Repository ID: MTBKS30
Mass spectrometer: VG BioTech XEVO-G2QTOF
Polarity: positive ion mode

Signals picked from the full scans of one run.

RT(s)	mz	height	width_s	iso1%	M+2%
44	498.908	5.8e2	4	-	-
45	203.973	1.6e3	3	-	-
45	612.901	6.1e2	1	-	-
45	288.956	6.0e2	3	-	-
45	185.963	5.8e2	2	-	-
45	242.000	1.6e3	4	-	-
45	204.972	8.2e2	2	-	-
45	496.911	7.0e2	3	-	-
45	610.892	6.4e2	3	-	-
45	88.991	1.1e3	3	-	-
45	612.890	7.9e2	2	49	-
45	228.969	6.2e2	3	-	-
45	158.013	5.4e2	3	-	-
45	410.924	1.7e3	4	-	-
45	297.942	5.2e2	2	-	-
45	269.950	1.7e3	3	-	-
45	125.986	8.5e2	3	-	-
45	525.907	7.5e2	2	-	-
45	157.016	6.2e2	2	-	-
45	243.001	5.4e2	4	-	-
45	265.016	8.0e2	3	-	-
45	584.900	7.6e2	1	-	-
45	82.537	6.8e2	4	-	-
45	354.933	6.1e2	3	-	-
45	244.000	6.1e2	2	-	-
45	412.924	1.2e3	3	-	-
45	94.045	1.1e3	4	-	-
45	116.985	9.6e2	3	-	-
45	296.944	9.4e2	3	-	-
45	216.952	6.9e2	3	-	-
45	583.903	5.3e2	1	-	-
45	240.918	5.3e2	3	-	-
45	141.961	5.2e2	1	-	-
45	527.902	5.6e2	2	-	-
45	413.872	5.5e2	2	-	-
45	198.941	1.2e3	3	-	-
45	220.983	8.2e2	3	18	-
46	356.932	5.9e2	2	-	-
46	398.906	5.2e2	2	-	-
46	314.956	8.2e2	3	-	-
46	263.931	5.3e2	1	-	-
46	115.989	9.9e2	4	-	-
46	271.948	5.5e2	3	-	-
46	386.921	5.4e2	1	-	-
47	204.970	5.2e2	0	-	-
47	314.951	4.9e2	1	-	-
47	269.953	6.9e2	1	-	-
47	411.926	5.0e2	0	-	-
47	352.886	7.4e2	1	-	-
47	350.888	1.5e3	1	-	-
47	434.846	7.7e2	1	18	-
47	519.806	5.0e2	1	-	-
47	520.807	1.2e3	1	24	-
47	604.767	5.2e2	1	-	-
48	572.754	1.0e3	1	-	-
48	656.715	9.8e2	1	-	-
48	740.669	5.1e2	1	28	-
48	490.790	1.7e3	1	-	-
48	574.751	6.7e2	1	-	-
48	908.595	5.1e2	1	-	-
48	826.633	5.1e2	1	-	-
48	658.718	6.3e2	2	-	-
49	740.679	6.4e2	2	-	-
49	1300.374	5.0e2	1	-	-
49	546.732	1.4e3	2	-	-
49	712.668	7.4e2	1	-	-
49	1089.488	7.1e2	2	-	-
49	1046.511	7.0e2	1	36	-
49	291.852	1.5e3	2	-	-
49	628.695	1.3e3	2	-	-
49	1005.522	6.6e2	1	-	-
49	1048.504	1.1e3	1	56	47
49	1216.444	6.8e2	1	-	-
49	964.542	1.7e3	1	25	-
49	880.585	1.6e3	1	23	-
49	878.582	1.5e3	2	-	-
49	796.619	1.2e3	2	-	-
49	712.656	1.1e3	2	-	-
49	462.768	9.6e2	2	-	-
49	1216.424	7.4e2	1	56	51
49	1006.517	7.4e2	1	-	-
49	965.535	5.9e2	1	-	-
49	710.660	1.8e3	2	-	-
49	962.540	1.4e3	1	60	-
49	1132.463	9.0e2	2	56	-
49	1090.486	5.6e2	1	-	-
49	1174.452	5.5e2	1	-	-
49	546.727	1.2e3	1	-	-
49	1048.494	1.2e3	1	-	-
49	1047.504	9.0e2	1	-	-
49	1130.465	7.9e2	1	70	-
49	210.884	7.2e2	2	-	-
49	1300.386	7.1e2	1	60	-
49	880.576	1.2e3	2	-	-
49	376.809	8.0e2	2	-	-
50	794.618	1.2e3	2	20	-
50	548.712	5.1e2	1	-	-
50	922.555	5.6e2	1	-	-
50	716.619	1.0e3	1	-	-
50	249.045	9.3e2	1	19	-
50	548.692	1.0e3	1	-	-
50	376.102	1.7e3	2	19	12
50	296.807	1.6e3	1	-	-
50	349.886	1.5e3	1	-	-
50	382.768	1.3e3	1	-	-
50	517.806	7.0e2	0	-	-
50	718.625	5.6e2	2	-	-
50	802.578	5.6e2	1	-	-
50	970.488	5.0e2	1	-	-
50	466.730	5.0e2	1	-	-
50	265.924	9.9e2	1	-	-
50	634.653	8.5e2	1	-	-
50	632.658	1.5e3	1	-	-
50	464.732	1.2e3	1	-	-
50	249.041	1.4e3	2	-	-
50	532.708	7.2e2	1	-	-
50	306.951	6.5e2	1	-	-
51	390.913	7.5e2	1	-	-
51	216.048	5.0e2	1	-	-
51	280.819	1.2e3	1	-	-
51	208.973	1.1e3	1	-	-
51	224.987	1.1e3	1	-	-
51	386.732	7.1e2	0	-	-
51	112.896	1.1e3	1	-	-
51	247.915	9.3e2	1	-	-
51	296.068	1.5e3	0	-	-
51	259.985	6.6e2	1	-	-
51	243.184	8.5e2	0	-	-
51	209.957	5.3e2	1	-	-
51	160.097	1.4e3	2	-	-
51	167.022	1.1e3	1	-	-
51	158.082	9.8e2	1	-	-
51	175.118	8.0e2	1	-	-
51	360.104	7.9e2	1	-	-
51	140.071	7.8e2	1	-	-
51	309.060	1.0e3	2	-	-
51	176.893	6.3e2	1	-	-
51	142.086	5.5e2	1	-	-
51	338.144	5.1e2	1	-	-
51	310.828	1.7e3	1	-	-
51	286.141	1.4e3	1	-	-
51	342.110	1.0e3	1	-	-
51	446.759	9.3e2	1	-	-
51	309.065	7.3e2	1	-	-
52	517.009	1.1e3	2	16	-
52	106.050	8.9e2	2	-	-
52	348.783	8.7e2	1	-	-
52	298.994	1.0e3	1	-	-
52	373.030	5.4e2	2	-	-
52	357.022	5.5e2	0	-	-
52	186.016	6.0e2	2	-	-
52	133.060	5.2e2	1	-	-
52	134.045	1.4e3	2	-	-
52	109.029	1.2e3	3	-	-
52	394.980	7.0e2	3	-	-
52	259.126	5.7e2	0	-	-
52	131.053	1.3e3	2	-	-
52	335.074	6.4e2	1	-	-
52	81.034	6.1e2	1	-	-
52	181.071	1.2e3	2	-	-
52	132.065	1.0e3	2	-	-
52	462.184	7.7e2	1	20	-
52	127.038	5.6e2	3	-	-
52	357.027	1.3e3	3	-	-
52	322.150	7.0e2	2	-	-
52	74.061	5.5e2	2	-	-
53	214.059	1.1e3	3	-	-
53	394.985	7.4e2	1	-	-
53	84.045	1.8e3	2	-	-
53	162.112	1.1e3	2	-	-
53	335.078	5.7e2	1	-	-
53	115.086	6.0e2	2	-	-
53	490.178	5.9e2	2	-	-
53	214.057	6.1e2	1	-	-
53	149.045	9.0e2	1	-	-
53	235.022	6.0e2	3	-	-
53	179.055	5.4e2	2	-	-
54	285.015	7.0e2	1	-	-
54	173.022	6.7e2	3	-	-
54	221.043	5.5e2	3	-	-
54	247.058	1.8e3	3	-	-
55	258.111	5.2e2	0	-	-
55	646.256	5.0e2	1	-	-
55	160.097	7.8e2	3	-	-
55	293.064	1.5e3	1	-	-
55	323.075	1.6e3	1	-	-
55	307.043	1.1e3	1	-	-
55	335.978	6.2e2	1	-	-
55	441.937	5.1e2	1	-	-
56	231.027	1.7e3	1	-	-
56	291.048	1.4e3	1	-	-
56	517.009	5.0e2	1	-	-
56	146.118	1.5e3	2	-	-
56	429.935	7.1e2	1	-	-
56	69.034	1.3e3	1	-	-
56	121.029	7.8e2	2	15	-
56	175.060	9.2e2	2	-	-
56	225.016	8.6e2	1	-	-
56	83.049	7.5e2	2	-	-
56	176.100	7.1e2	1	-	-
56	396.036	6.5e2	3	37	-
56	490.178	5.4e2	1	-	-
56	495.016	5.4e2	1	29	-
56	251.080	5.1e2	1	-	-
56	115.039	7.4e2	4	-	-
56	153.076	6.2e2	4	-	-
56	438.046	5.3e2	1	-	-
56	286.093	1.6e3	2	-	-
56	134.082	8.7e2	5	-	-
56	458.187	6.5e2	1	29	-
56	274.101	6.1e2	1	-	-
56	462.184	5.6e2	1	-	-
56	124.039	1.5e3	2	-	-
56	275.994	7.0e2	2	-	-
56	379.172	1.0e3	1	-	-
56	543.136	9.0e2	2	-	-
56	97.029	8.7e2	3	-	-
56	204.087	8.1e2	3	-	-
56	444.177	6.3e2	1	-	-
57	145.050	1.3e3	3	-	-
57	85.029	1.0e3	4	-	-
57	69.034	9.3e2	2	-	-
57	325.110	9.2e2	3	-	-
57	174.112	8.8e2	1	-	-
57	247.060	7.8e2	2	-	-
57	377.156	5.8e2	2	-	-
57	160.136	5.5e2	1	-	-
57	215.138	5.2e2	3	-	-
57	143.124	7.4e2	1	-	-
57	396.151	6.4e2	3	-	-
57	163.060	7.9e2	4	-	-
57	150.079	7.5e2	1	-	-
57	527.213	7.1e2	3	-	-
57	158.118	1.2e3	3	-	-
57	332.135	1.0e3	3	-	-
57	274.104	1.1e3	2	-	-
57	160.101	8.9e2	1	-	-
57	294.003	5.7e2	1	-	-
57	495.074	5.1e2	1	-	-
57	208.060	5.0e2	2	-	-
57	175.108	1.5e3	2	-	-
57	150.077	8.4e2	2	-	-
57	206.103	1.2e3	2	-	-
57	205.119	1.0e3	3	-	-
57	136.076	9.4e2	2	-	-
57	167.082	5.9e2	2	-	-
57	144.102	1.3e3	3	-	-
57	464.118	7.2e2	2	-	-
57	238.090	7.2e2	1	-	-
58	174.113	9.7e2	2	-	-
58	353.174	9.5e2	2	-	-
58	160.133	8.8e2	2	-	-
58	631.151	6.4e2	2	-	-
58	280.103	5.5e2	3	-	-
58	148.097	6.1e2	2	-	-
58	444.171	1.7e3	2	22	-
58	174.077	7.5e2	3	-	-
58	229.154	6.7e2	3	-	-
58	152.057	5.6e2	2	-	-
58	495.068	5.4e2	3	-	-
58	426.162	1.6e3	2	-	-
58	130.086	1.3e3	3	-	-
58	414.046	6.3e2	3	-	-
58	176.090	5.3e2	1	-	-
58	424.146	1.4e3	3	-	-
58	114.055	8.2e2	2	-	-
58	238.094	5.6e2	1	-	-
58	497.080	5.3e2	2	-	-
58	261.044	5.0e2	1	-	-
58	184.077	4.9e2	1	-	-
58	142.086	1.7e3	3	-	-
58	303.065	5.6e2	2	-	-
58	474.255	5.5e2	1	-	-
58	102.055	1.7e3	5	-	-
58	160.108	1.2e3	2	-	-
58	147.077	6.2e2	1	-	-
58	344.121	5.9e2	2	-	-
58	424.137	5.0e2	1	-	-
59	303.072	7.2e2	1	-	-
59	176.094	6.4e2	1	-	-
59	664.120	8.4e2	3	-	-
59	263.016	7.0e2	1	-	-
59	472.230	1.0e3	2	-	-
59	261.041	5.7e2	1	-	-
59	325.108	5.4e2	1	-	-
59	396.037	5.0e2	1	31	-
59	120.067	5.2e2	2	-	-
59	130.123	1.4e3	3	-	-
59	263.019	1.0e3	1	-	-
59	379.174	5.2e2	1	-	-
60	486.246	5.7e2	2	21	-
60	303.068	7.3e2	2	-	-
60	275.995	5.0e2	4	-	-
60	263.016	8.6e2	1	-	-
60	525.192	6.4e2	1	-	-
61	367.191	1.2e3	3	-	-
61	245.088	1.2e3	1	-	-
61	247.103	5.9e2	1	23	-
61	381.205	1.8e3	2	24	-
61	189.041	5.6e2	1	-	-
61	383.083	9.4e2	2	-	-
61	263.018	8.6e2	2	-	-
61	130.051	8.4e2	1	-	-
62	245.083	7.2e2	2	-	-
62	261.035	5.8e2	1	-	-
62	523.171	8.3e2	1	-	-
63	405.009	7.2e2	7	-	-
63	523.181	6.0e2	2	-	-
63	193.071	1.0e3	2	-	-
63	130.050	5.0e2	4	-	-
65	160.061	1.6e3	5	-	-
65	188.092	5.6e2	2	-	-
66	202.952	6.3e2	3	-	-
66	189.040	5.1e2	2	-	-
67	381.078	5.7e2	1	-	-
67	142.087	5.9e2	6	-	-
67	263.015	6.0e2	2	-	-
67	264.111	7.1e2	0	-	-
68	226.069	6.0e2	1	-	-
68	302.058	5.8e2	1	-	-
69	141.959	7.1e2	11	-	-
69	116.069	5.6e2	2	-	-
69	142.090	5.1e2	1	-	-
69	188.092	1.5e3	7	14	-
69	143.124	5.3e2	1	-	-
69	264.108	7.8e2	3	-	-
71	130.966	5.5e2	5	-	-
72	128.951	5.5e2	11	-	-
72	118.086	1.0e3	3	-	-
72	158.961	7.7e2	8	-	-
73	157.016	5.6e2	1	-	-
74	302.065	5.6e2	2	-	-
74	157.013	6.6e2	6	-	-
74	139.002	6.6e2	5	-	-
74	130.086	1.1e3	3	-	-
75	129.018	1.1e3	6	-	-
75	144.101	8.5e2	2	-	-
76	202.950	5.4e2	1	-	-
77	202.951	5.5e2	1	-	-
77	160.061	1.1e3	4	-	-
77	353.178	6.1e2	1	-	-
77	264.111	5.8e2	1	-	-
77	523.189	5.0e2	1	-	-
77	172.060	5.0e2	3	-	-
78	302.060	5.9e2	1	-	-
79	142.086	1.3e3	4	12	-
79	495.064	5.6e2	1	-	-
79	577.100	5.1e2	1	-	-
80	576.089	1.1e3	2	-	-
80	578.100	7.6e2	2	-	-
80	150.058	1.3e3	4	-	-
80	495.072	6.9e2	2	-	-
81	576.100	1.0e3	1	-	-
81	576.077	8.1e2	1	-	-
81	496.083	5.2e2	1	-	-
81	424.145	7.6e2	3	-	-
81	577.096	7.3e2	2	-	-
81	160.133	5.1e2	3	-	-
81	344.114	7.7e2	1	-	-
81	525.182	8.4e2	1	-	-
82	525.188	9.2e2	1	-	-
82	578.105	8.4e2	5	-	-
82	495.067	7.4e2	3	-	-
82	443.162	5.6e2	1	-	-
82	265.112	5.9e2	1	-	-
82	346.131	5.8e2	3	-	-
83	247.102	5.8e2	1	-	-
84	578.111	7.6e2	1	-	-
84	323.977	5.0e2	4	32	-
84	444.174	5.2e2	1	-	-
85	162.076	7.6e2	1	-	-
85	102.055	8.3e2	6	-	-
85	497.085	5.6e2	1	-	-
85	233.983	7.3e2	3	-	-
85	580.121	8.2e2	4	-	-
86	247.101	1.3e3	4	-	-
86	497.082	6.9e2	3	46	-
86	233.980	7.0e2	1	-	-
86	444.170	9.0e2	3	-	-
87	527.206	5.3e2	3	-	-
87	162.076	8.1e2	2	12	-
87	265.111	1.3e3	4	-	-
88	130.122	8.4e2	6	-	-
88	137.045	5.2e2	2	-	-
88	233.980	7.4e2	1	-	-
88	188.094	8.7e2	1	18	-
88	265.110	8.0e2	1	-	-
88	233.984	6.2e2	1	-	-
89	157.014	5.5e2	2	-	-
90	139.002	1.2e3	5	-	-
90	129.018	1.8e3	5	-	-
91	143.126	5.0e2	2	-	-
91	157.013	7.1e2	4	-	-
92	130.966	5.2e2	5	-	-
96	256.130	5.6e2	3	-	-
97	256.124	4.9e2	1	-	-
97	130.050	6.4e2	7	-	-
98	130.966	5.4e2	3	-	-
99	141.958	9.7e2	11	-	-
100	153.042	7.6e2	2	-	-
